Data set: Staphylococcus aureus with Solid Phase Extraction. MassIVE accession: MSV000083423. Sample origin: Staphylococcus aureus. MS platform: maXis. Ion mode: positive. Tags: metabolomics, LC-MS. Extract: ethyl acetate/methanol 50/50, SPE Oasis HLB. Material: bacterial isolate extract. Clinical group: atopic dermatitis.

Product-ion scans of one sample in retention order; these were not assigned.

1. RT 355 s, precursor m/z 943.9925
strong (>30%): 943.9938
medium (5-30%): 602.2726 635.0638 752.8640 920.3726

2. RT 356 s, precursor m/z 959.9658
strong (>30%): 959.9670
medium (5-30%): 229.9215 375.9259 433.9417 455.9532 466.0486 488.7328 529.9107 623.9243 927.8885 938.9704 944.6514 956.3027 957.9822

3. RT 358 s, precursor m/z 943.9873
strong (>30%): 943.9858
medium (5-30%): 164.9283 301.1368 349.0032 399.3586 625.9119 661.0091 736.7459 790.0015 883.3582
weak (<5%): 561.2297

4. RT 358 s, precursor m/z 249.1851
strong (>30%): 101.0881 105.0710 191.1034 193.1225

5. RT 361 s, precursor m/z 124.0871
strong (>30%): 124.0883
medium (5-30%): 123.2177 124.0397

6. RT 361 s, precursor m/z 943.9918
strong (>30%): 943.9909
medium (5-30%): 266.9445 316.1247 455.1437 458.8811 488.7714 507.6618 533.2673 576.8405 635.0143 675.6292 828.9747 905.9453 940.4202

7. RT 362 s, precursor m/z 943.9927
strong (>30%): 279.1297 357.0992 397.2375 446.8468 742.8605 882.3042 885.0734 904.8475
medium (5-30%): 470.9650

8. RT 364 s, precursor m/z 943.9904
strong (>30%): 943.9879
medium (5-30%): 305.0035 383.2681 427.8867 437.0106 445.0496 462.8665 480.4791 750.7250 809.2810 868.7886 922.0614

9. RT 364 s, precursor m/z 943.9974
strong (>30%): 944.0021
medium (5-30%): 200.8900 258.8135 284.0838 304.1762 531.0845 717.9511 881.0868 887.2175 941.4352

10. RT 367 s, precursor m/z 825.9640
strong (>30%): 693.9526 825.9719
medium (5-30%): 163.0107 245.8966 315.8819 339.1549 357.8972 411.9060 420.1592 433.7077 449.9117 581.8697 581.9451 591.6138

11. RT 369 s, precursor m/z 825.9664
strong (>30%): 825.9666
medium (5-30%): 229.9191 319.9354 326.2163 337.8840 414.2485 431.9482 451.9079 453.9605 475.8102 581.9486 602.2473 693.9564 695.9587

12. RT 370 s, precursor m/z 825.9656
strong (>30%): 245.8893 825.9680
medium (5-30%): 193.0758 238.9612 248.9173 264.8961 329.9805 337.9065 468.9137 469.9025 474.2695 532.8895 561.9286 693.9413

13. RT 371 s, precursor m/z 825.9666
strong (>30%): 825.9691
medium (5-30%): 228.9180 265.8988 317.8568 325.9944 335.9149 473.2444 513.1078 565.9611 579.9154 581.9109 643.1362 691.0123 746.1882

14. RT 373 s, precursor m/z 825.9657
strong (>30%): 825.9584
medium (5-30%): 259.9283 263.9028 276.9362 299.9366 300.9445 320.9101 384.0831 431.9368 452.8930 566.9395 579.9337 581.9298 693.9457

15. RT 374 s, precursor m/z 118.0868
strong (>30%): 118.0866
weak (<5%): 104.4186

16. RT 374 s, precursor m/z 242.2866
strong (>30%): 242.2849
medium (5-30%): 178.9740

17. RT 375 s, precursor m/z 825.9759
strong (>30%): 229.9245 242.9354 263.8884 266.8717 291.9413 315.8973 337.9016 347.0173 357.9129 583.9218 617.9769 677.9961 693.9421 697.0604

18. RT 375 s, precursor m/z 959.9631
strong (>30%): 959.9664
medium (5-30%): 321.2396 465.2591 565.9595 575.9461 591.9691 657.0399 799.0170 817.8195 893.7988 899.0414 940.9883 957.9858 958.0258

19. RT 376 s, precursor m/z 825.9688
strong (>30%): 825.9594
medium (5-30%): 175.9963 238.9539 258.8148 266.8700 319.9250 403.1725 467.9304 469.9207 491.1612 675.9829 693.9802 715.3918 808.2069

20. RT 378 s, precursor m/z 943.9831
strong (>30%): 943.9858
medium (5-30%): 164.9166 235.7959 276.8619 459.2728 460.3986 461.4117 469.8746 537.0706 662.9899 727.1302 745.0347 858.3046 884.2646

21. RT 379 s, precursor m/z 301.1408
strong (>30%): 242.2328 245.0632 283.1736 297.2520 299.2498 299.3606

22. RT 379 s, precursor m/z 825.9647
strong (>30%): 825.9601
medium (5-30%): 258.1612 258.9583 265.9048 272.9393 285.1643 395.1002 469.9185 562.9403 693.8499 693.9583 695.9437 758.8329 823.0952

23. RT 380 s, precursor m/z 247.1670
strong (>30%): 124.0867 247.1704
medium (5-30%): 129.9907 204.8899

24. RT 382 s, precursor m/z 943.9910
strong (>30%): 943.9894
medium (5-30%): 304.1164 371.1569 426.0137 518.9932 582.6311 836.7103 905.0173 918.9912 941.8176
weak (<5%): 650.8744 795.5317 812.7570 906.0659

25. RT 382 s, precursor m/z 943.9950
strong (>30%): 943.9875
medium (5-30%): 164.9325 323.0270 351.1555 363.1269 406.0841 596.7065 640.6871 657.0182 683.0302
weak (<5%): 571.4213 639.8110 766.8852

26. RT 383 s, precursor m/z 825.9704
strong (>30%): 825.9669
medium (5-30%): 176.0380 262.1241 266.8857 319.9355 339.8999 357.9117 385.7368 397.9636 469.9207 472.8992 544.9796 561.9228 577.9458

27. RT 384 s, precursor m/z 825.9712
strong (>30%): 693.9532 695.9581 825.9675
medium (5-30%): 209.0887 245.8853 265.8984 293.9261 336.7939 357.9327 424.8618 449.8824 477.9123 536.7974 583.9187

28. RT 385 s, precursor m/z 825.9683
strong (>30%): 622.8965 825.9738
medium (5-30%): 243.9383 245.9151 248.9202 316.9780 444.9952 467.9118 469.9207 474.1049 523.2170 581.9052 583.9480 693.9346

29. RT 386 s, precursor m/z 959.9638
strong (>30%): 958.0048 959.9672
medium (5-30%): 335.9250 501.8305 551.5110 585.9982 677.8893 781.4951 823.2228 848.9642 865.0074 899.2778 900.5686 957.6432

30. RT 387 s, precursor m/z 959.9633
strong (>30%): 959.9714
medium (5-30%): 321.9314 328.8915 356.8988 413.2647 525.7777 538.1293 551.8372 677.9854 746.0005 847.3049 902.6310 957.9801 958.0477

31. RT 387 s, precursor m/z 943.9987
strong (>30%): 943.9938
medium (5-30%): 164.9214 188.0249 300.9283 310.7808 353.9352 459.2804 614.8061 824.5641 867.9937
weak (<5%): 917.2930

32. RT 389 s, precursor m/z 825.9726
strong (>30%): 825.9604
medium (5-30%): 194.0053 245.9038 250.8948 268.9550 327.2261 376.8990 408.0117 467.9284 490.9605 563.9140 677.2067 693.9404 822.0126

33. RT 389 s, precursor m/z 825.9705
strong (>30%): 825.9744
medium (5-30%): 269.9466 270.8431 271.0145 276.9333 321.9338 375.9121 471.9069 484.7282 581.9313 589.7114 658.1248 695.9690 823.0258

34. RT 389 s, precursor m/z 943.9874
strong (>30%): 943.9891
medium (5-30%): 111.0435 249.8886 263.0200 315.2019 327.2191 398.8499 482.7711 862.0541 906.6796
weak (<5%): 213.1237 252.0713

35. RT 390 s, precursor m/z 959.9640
strong (>30%): 959.9656
medium (5-30%): 168.9321 182.9509 341.9293 381.1828 479.3784 571.0103 596.9011 827.8660 842.9135 957.9554 958.0081
weak (<5%): 825.9466

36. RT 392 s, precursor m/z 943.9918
strong (>30%): 943.9888
medium (5-30%): 325.2381 332.8304 419.1749 435.3452 506.1355 560.9819 772.3158 890.9445 903.0024 917.6896
weak (<5%): 126.0508 213.2118

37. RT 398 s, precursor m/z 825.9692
strong (>30%): 825.9630
medium (5-30%): 274.9772 366.9284 385.1976 395.0002 429.9039 471.9184 581.9231 641.6324 693.9175 768.2292 800.2603 806.0229 822.4735

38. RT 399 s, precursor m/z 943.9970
strong (>30%): 943.9870
medium (5-30%): 208.9456 244.8691 273.1965 403.9001 434.8134 436.7275 514.1377 611.7423 730.8184

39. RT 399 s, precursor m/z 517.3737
strong (>30%): 517.3723
medium (5-30%): 342.9181 456.8725 475.0087 496.8087
weak (<5%): 515.2907

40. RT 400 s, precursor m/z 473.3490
strong (>30%): 473.3490
medium (5-30%): 170.1236 216.9139 334.3047 334.7690 413.0961 413.2757
weak (<5%): 192.9962 290.9537 302.8249

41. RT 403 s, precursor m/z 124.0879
strong (>30%): 124.0884
medium (5-30%): 124.0403

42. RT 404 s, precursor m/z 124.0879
strong (>30%): 124.0893
medium (5-30%): 124.0607

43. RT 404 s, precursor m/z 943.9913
strong (>30%): 944.0002
medium (5-30%): 362.8704 499.2104 516.2148 670.7889 696.3160 768.4900 925.1191

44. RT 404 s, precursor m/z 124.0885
strong (>30%): 124.0860
medium (5-30%): 83.9750

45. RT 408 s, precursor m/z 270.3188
strong (>30%): 270.3197
medium (5-30%): 99.1200 111.1138

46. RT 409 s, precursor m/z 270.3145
strong (>30%): 270.3152
medium (5-30%): 212.8157

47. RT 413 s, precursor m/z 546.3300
strong (>30%): 319.1098 375.1681 376.1860 487.2946 488.3008
medium (5-30%): 131.9788 263.0417 320.1203 342.8694 375.1262 376.1644 431.2480 432.2338 487.2311

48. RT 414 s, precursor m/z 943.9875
strong (>30%): 943.9857
medium (5-30%): 200.9447 235.0311 532.2798 549.2812 559.1669 589.2280 644.0481 772.8489 812.7955 847.4891 857.6948 899.9647 941.6066

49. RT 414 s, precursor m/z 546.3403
strong (>30%): 263.0451 319.1092 375.1744 487.2995
medium (5-30%): 226.9445 264.0505 272.8849 309.8580 320.1081 431.2344 432.2564 488.3044 489.3245 509.2072

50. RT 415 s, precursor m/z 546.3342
strong (>30%): 263.0457 319.1056 375.1706 376.1801 431.2379 487.3007 509.2734
medium (5-30%): 298.9898 320.1122 321.1183 376.1148 487.2237 487.2654 488.3052

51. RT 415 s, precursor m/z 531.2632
strong (>30%): 531.2609
medium (5-30%): 281.0613 375.1695 391.2416 489.3032 523.7289
weak (<5%): 263.0470 478.3863 493.0440 524.5090

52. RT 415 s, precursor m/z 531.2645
strong (>30%): 531.2593
medium (5-30%): 263.0098 291.7479 299.0756 311.2965 487.3012 488.2999 511.8338
weak (<5%): 488.9623 491.7520 511.1979 529.3593

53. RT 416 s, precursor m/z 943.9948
strong (>30%): 943.9930
medium (5-30%): 164.9327 212.9470 216.9115 316.8727 355.0779 372.2428 568.1277 801.0106 904.8664 941.4852
weak (<5%): 378.8086 390.9071

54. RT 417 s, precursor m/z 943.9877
strong (>30%): 944.0005
medium (5-30%): 373.2483 531.2685 667.2347 807.3883 887.7361 940.5751
weak (<5%): 419.9031 459.2962

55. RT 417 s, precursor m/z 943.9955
strong (>30%): 943.9979
medium (5-30%): 402.1913 480.9088 507.2148 537.4465 669.3245 710.0859 733.8203 813.0858
weak (<5%): 96.0056 292.2464 689.1921

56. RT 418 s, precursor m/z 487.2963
strong (>30%): 263.0453 319.1076 375.1700 431.2292 432.2435
medium (5-30%): 319.0639 320.1299 372.2443 373.2563 375.0759 376.1799 397.2622 433.2005 438.2134

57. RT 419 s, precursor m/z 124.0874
strong (>30%): 124.0888
medium (5-30%): 107.0601 114.9635

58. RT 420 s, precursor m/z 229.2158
strong (>30%): 85.0994 103.0778 111.1210 133.9696 139.1116 191.1743

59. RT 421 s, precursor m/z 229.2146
strong (>30%): 229.2185
medium (5-30%): 97.1040 145.9558 187.9842

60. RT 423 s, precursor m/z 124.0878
strong (>30%): 124.0878

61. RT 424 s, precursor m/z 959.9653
strong (>30%): 957.9956 959.9584
medium (5-30%): 258.0921 314.9941 324.8682 400.9533 406.2222 406.3341 454.9191 552.9672 666.9915 674.0221 677.8469 859.2592

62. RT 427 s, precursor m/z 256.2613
strong (>30%): 95.0824 167.1485 170.9686

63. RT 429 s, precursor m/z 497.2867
strong (>30%): 497.2802
medium (5-30%): 101.0624 140.0671 365.1088 441.1927 441.2278

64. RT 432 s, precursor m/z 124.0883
strong (>30%): 124.0873
medium (5-30%): 123.1199

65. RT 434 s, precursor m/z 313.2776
strong (>30%): 313.2735
medium (5-30%): 272.1806

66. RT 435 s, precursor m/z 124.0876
strong (>30%): 124.0889
medium (5-30%): 123.0814 124.0357

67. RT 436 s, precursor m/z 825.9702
strong (>30%): 825.9659
medium (5-30%): 203.1309 224.0557 245.8873 247.8869 277.9260 449.8481 470.8616 519.2729 565.9590 581.9101 693.9520 695.9504 823.5361

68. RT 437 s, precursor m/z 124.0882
strong (>30%): 124.0875
medium (5-30%): 122.0611

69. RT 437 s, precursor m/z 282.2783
strong (>30%): 282.2825
medium (5-30%): 83.0826 121.1105 142.1303 147.9974 184.1649 218.8856 242.9193 243.2283

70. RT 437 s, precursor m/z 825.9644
strong (>30%): 229.9297 249.9084 254.9562 261.1655 299.9153 355.9148 469.9110 565.9619 579.9575 581.8735 652.8011 693.9720 710.0693 823.5168

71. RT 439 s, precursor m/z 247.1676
strong (>30%): 124.0866 247.1704
medium (5-30%): 125.0892 206.1279

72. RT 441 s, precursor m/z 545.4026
strong (>30%): 545.4006
medium (5-30%): 131.0268 186.9193 188.0469 239.0014 278.8324
weak (<5%): 531.2876

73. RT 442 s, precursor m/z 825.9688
strong (>30%): 825.9662
medium (5-30%): 192.9377 245.8779 247.8876 261.1782 274.9312 319.9273 358.9053 449.9100 469.9132 581.9326 677.1658 690.0010 822.0163

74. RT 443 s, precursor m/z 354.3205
strong (>30%): 130.0625 228.1956 230.1415 331.2912 332.3037
medium (5-30%): 315.2776 340.2706

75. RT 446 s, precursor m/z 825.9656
strong (>30%): 825.9673
medium (5-30%): 247.8889 263.8958 299.9365 358.8890 370.9636 487.9393 582.9418 680.4149 688.9835 698.8204 740.4720 821.5104 823.0125

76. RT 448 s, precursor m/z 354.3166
strong (>30%): 331.2992 354.3177
medium (5-30%): 99.0653 113.0788 158.9623 173.1332 218.9283 230.1254 295.1170 313.2356 313.2972 330.2924 332.3030 349.3087

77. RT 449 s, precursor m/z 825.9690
strong (>30%): 825.9656
medium (5-30%): 212.9119 245.8979 331.8947 336.8635 380.1529 429.9184 443.9600 470.9191 696.9730 711.9672 785.0238 823.5861 823.9160

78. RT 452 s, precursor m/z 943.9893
strong (>30%): 943.9914
medium (5-30%): 402.7795 420.0171 423.1931 497.0584 529.3539 543.2965 594.9255 639.9912 652.6842 772.2097 861.4413 877.6489
weak (<5%): 491.1342

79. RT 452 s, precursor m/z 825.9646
strong (>30%): 825.9681
medium (5-30%): 175.1338 229.9252 241.9396 243.9048 243.9413 247.8856 248.9156 273.9995 276.9846 375.9069 693.9404 764.4521 823.4865

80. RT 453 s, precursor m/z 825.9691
strong (>30%): 825.9597
medium (5-30%): 245.8967 254.9038 263.9061 266.8837 317.9147 337.9118 447.9174 449.9173 493.1923 559.9120 693.9089 823.0152 823.5902

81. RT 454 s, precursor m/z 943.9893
strong (>30%): 943.9880
medium (5-30%): 285.1507 288.1252 569.7323 740.2402 752.6107

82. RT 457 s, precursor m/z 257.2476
strong (>30%): 257.2486
medium (5-30%): 101.0599

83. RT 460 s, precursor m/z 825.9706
strong (>30%): 825.9624
medium (5-30%): 203.1348 215.9719 243.8961 245.8791 288.1982 357.9079 360.8956 427.1524 450.9293 511.8280 539.9161 581.9432 710.3186

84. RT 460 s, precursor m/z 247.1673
strong (>30%): 124.0862 247.1693
medium (5-30%): 133.0856 188.9623

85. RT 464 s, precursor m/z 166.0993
strong (>30%): 107.0852 124.0873 166.0994
medium (5-30%): 126.0552 133.9761

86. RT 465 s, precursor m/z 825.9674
strong (>30%): 825.9702
medium (5-30%): 212.9265 317.8980 402.9943 406.3162 465.2284 471.9190 581.9454 672.9152 693.9280 695.9854 737.5204 823.5247 823.5793

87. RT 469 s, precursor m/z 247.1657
strong (>30%): 124.0877 247.1689
medium (5-30%): 125.0926 148.0932 165.1235

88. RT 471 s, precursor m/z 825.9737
strong (>30%): 825.9675
medium (5-30%): 246.9173 265.9027 339.8885 357.9208 363.8709 561.9125 581.9491 675.9310 675.9995 693.8818 693.9472 696.8644 821.9846

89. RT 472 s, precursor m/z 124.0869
strong (>30%): 124.0899
medium (5-30%): 115.9697

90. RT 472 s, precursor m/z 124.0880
strong (>30%): 124.0876
medium (5-30%): 123.0939

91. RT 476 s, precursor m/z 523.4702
strong (>30%): 523.4758
medium (5-30%): 81.0721 109.0871 111.1190 123.1148 157.1250 176.9920 238.9650 284.7603 299.2517 386.2376 467.4259 480.9142 521.2297
